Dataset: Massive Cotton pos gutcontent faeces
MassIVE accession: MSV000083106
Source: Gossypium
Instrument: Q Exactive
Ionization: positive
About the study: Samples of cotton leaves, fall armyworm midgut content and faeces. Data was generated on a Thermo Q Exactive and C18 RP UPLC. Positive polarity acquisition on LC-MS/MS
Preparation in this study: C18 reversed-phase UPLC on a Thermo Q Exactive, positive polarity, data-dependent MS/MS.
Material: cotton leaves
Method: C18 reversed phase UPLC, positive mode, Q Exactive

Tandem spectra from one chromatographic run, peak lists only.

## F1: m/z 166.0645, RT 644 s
++ [5-20%]: 125.0379 143.0483 83.9761 124.9567 128.0193 115.9643 124.0874
+++ [>20%]: 102.0224 142.9670 84.0119 120.0327

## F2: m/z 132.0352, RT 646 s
+ [<5%]: 116.9724 111.0208 79.0186 118.9680
++ [5-20%]: 78.9996 115.9645 97.0101 98.0079 79.9973 117.9598 122.0197 112.0183 100.0144
+++ [>20%]: 88.0049 89.0026

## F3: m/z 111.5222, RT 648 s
+ [<5%]: 56.9655 79.0185 60.0451
++ [5-20%]: 97.0101 79.9973 98.0078
+++ [>20%]: 88.0048 89.0026 78.9996

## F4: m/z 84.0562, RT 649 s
+ [<5%]: 72.1001
+++ [>20%]: 84.0563 56.0502

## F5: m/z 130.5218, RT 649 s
++ [5-20%]: 113.9637 85.9460 108.0934 58.0305
+++ [>20%]: 85.0075 126.9722 89.9404 97.0081 107.9506 76.0023 108.0231 125.9610 71.9298 120.0241

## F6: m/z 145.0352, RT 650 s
+ [<5%]: 93.0371 97.0082 131.9621 75.0268
++ [5-20%]: 103.9560 62.9298 145.0355 104.0091
+++ [>20%]: 122.0196 121.9665

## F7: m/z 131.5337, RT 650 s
+ [<5%]: 111.0204 116.9722 100.0145 69.9942 122.0195 77.8772
++ [5-20%]: 97.0101 115.9645 79.0185
+++ [>20%]: 88.0048 78.9997

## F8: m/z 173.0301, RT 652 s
+ [<5%]: 99.0038 130.9667 149.9781 128.9509 89.9405 131.9700 80.9934
++ [5-20%]: 173.0303 104.0091 148.9770
+++ [>20%]: 150.0143 122.0195 132.0038

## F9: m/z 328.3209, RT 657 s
++ [5-20%]: 281.9163 263.8658 263.8904 217.9024 235.8705 207.8754 95.0166 235.8957 221.8682 307.1295 267.8446 91.0685 83.9033 239.8505
+++ [>20%]: 263.9049 286.9215

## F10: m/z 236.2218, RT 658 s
++ [5-20%]: 213.9223 148.9771 217.9979 171.9933 166.9875 139.8994 148.0325 71.9661
+++ [>20%]: 208.0141 176.9721 190.0033 212.9638

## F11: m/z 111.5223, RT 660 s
+ [<5%]: 56.9655 89.0401
++ [5-20%]: 78.9996 97.0100 79.9973 98.0077
+++ [>20%]: 88.0048 89.0025

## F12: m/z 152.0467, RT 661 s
+ [<5%]: 129.0201 69.9942 91.0090 116.9723
++ [5-20%]: 97.0100 79.0185 115.9644 138.9801 100.0144 133.9748
+++ [>20%]: 88.0048 111.0206 78.9995

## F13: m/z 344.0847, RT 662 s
+ [<5%]: 176.9304 303.0582 280.0416 184.9562 205.9686 283.0300 155.1519 274.2905 246.0381 269.8936
++ [5-20%]: 166.9457 235.9673 265.0189 258.9827
+++ [>20%]: 194.9408 217.9568 212.9514

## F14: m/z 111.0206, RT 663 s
+ [<5%]: 79.0185 77.9993
++ [5-20%]: 97.0100
+++ [>20%]: 88.0048 78.9996

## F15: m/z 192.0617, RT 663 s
+ [<5%]: 82.0143 96.9956 86.9933 169.0348 68.9828 72.0451 168.9402 118.0353
++ [5-20%]: 151.0354 146.0299 100.0249 123.9645
+++ [>20%]: 128.0196 110.0092

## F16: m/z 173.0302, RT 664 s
+ [<5%]: 149.9791 128.9511 99.0038 145.0356 149.9408 89.9404
++ [5-20%]: 173.0303 104.0092 130.9667 148.9774
+++ [>20%]: 150.0144 122.0196 132.0039

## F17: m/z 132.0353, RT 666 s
+ [<5%]: 116.9722 79.0184 112.0182 86.0969
++ [5-20%]: 78.9996 97.0101 115.9644 98.0078 117.9599 111.0207 100.0145 79.9972 122.0193
+++ [>20%]: 88.0048 89.0026

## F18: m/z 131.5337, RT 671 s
+ [<5%]: 122.0192 111.0207 116.9721 95.9915 102.0747 78.0920
++ [5-20%]: 115.9643 97.0099 79.0184
+++ [>20%]: 88.0049 78.9997

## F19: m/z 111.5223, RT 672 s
+ [<5%]: 80.0349 56.9654
++ [5-20%]: 79.9973 97.0100 98.0078 79.0185
+++ [>20%]: 88.0049 89.0026 78.9996

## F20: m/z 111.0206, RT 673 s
+ [<5%]: 56.9655 60.0452
++ [5-20%]: 97.0101
+++ [>20%]: 88.0049 78.9996

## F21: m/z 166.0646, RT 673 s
+ [<5%]: 98.1267
++ [5-20%]: 125.0381 115.9644 121.9874 124.9568 143.0485 124.9781 68.0268 100.0245
+++ [>20%]: 102.0224 142.9671 84.0120 120.0327

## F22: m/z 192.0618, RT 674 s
+ [<5%]: 96.9955 68.9828 86.9932 169.0346 118.9841 146.9804 105.0037
++ [5-20%]: 151.0353 146.0299 100.0248 82.0145 123.9649
+++ [>20%]: 128.0195 110.0091

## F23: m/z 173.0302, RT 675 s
+ [<5%]: 99.0038 128.9512 89.9405 131.9670 117.0702 145.0353 80.9934
++ [5-20%]: 173.0303 131.0858 104.0091 148.9772 130.9666 149.9781
+++ [>20%]: 150.0144 122.0196 132.0038

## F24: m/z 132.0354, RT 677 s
+ [<5%]: 116.9720 122.0193
++ [5-20%]: 78.9996 115.9645 97.0100 98.0076 79.9974 117.9598 79.0185 112.0182 100.0144 111.0205
+++ [>20%]: 88.0048 89.0025

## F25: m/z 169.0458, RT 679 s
++ [5-20%]: 114.9565 100.0247 130.9664 127.9725 118.0348 116.9721 164.0404 117.9800 169.0458 127.9677 86.9645 110.0090 161.9695 72.9377 86.9563 81.0705 141.9588 86.9461
+++ [>20%]: 146.0300 128.0193 113.9640 148.9769

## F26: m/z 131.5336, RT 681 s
+ [<5%]: 111.0206 116.9725
++ [5-20%]: 78.9996 97.0101 115.9646 79.0185
+++ [>20%]: 88.0048

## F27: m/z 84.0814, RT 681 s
++ [5-20%]: 57.9448 57.0787 54.9132
+++ [>20%]: 56.0502 84.0814

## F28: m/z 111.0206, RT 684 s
+ [<5%]: 56.9655 60.0452
++ [5-20%]: 97.0100
+++ [>20%]: 88.0049 78.9996

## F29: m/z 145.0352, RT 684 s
+ [<5%]: 131.9625
++ [5-20%]: 103.9561 62.9298 145.0355 104.0092
+++ [>20%]: 121.9665 122.0197

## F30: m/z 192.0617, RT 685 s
+ [<5%]: 68.9828 169.0347 96.9956 86.9933 113.9638 72.0450 118.9844 146.9799
++ [5-20%]: 151.0354 146.0299 123.9647 82.0144 100.0248
+++ [>20%]: 128.0195 110.0091
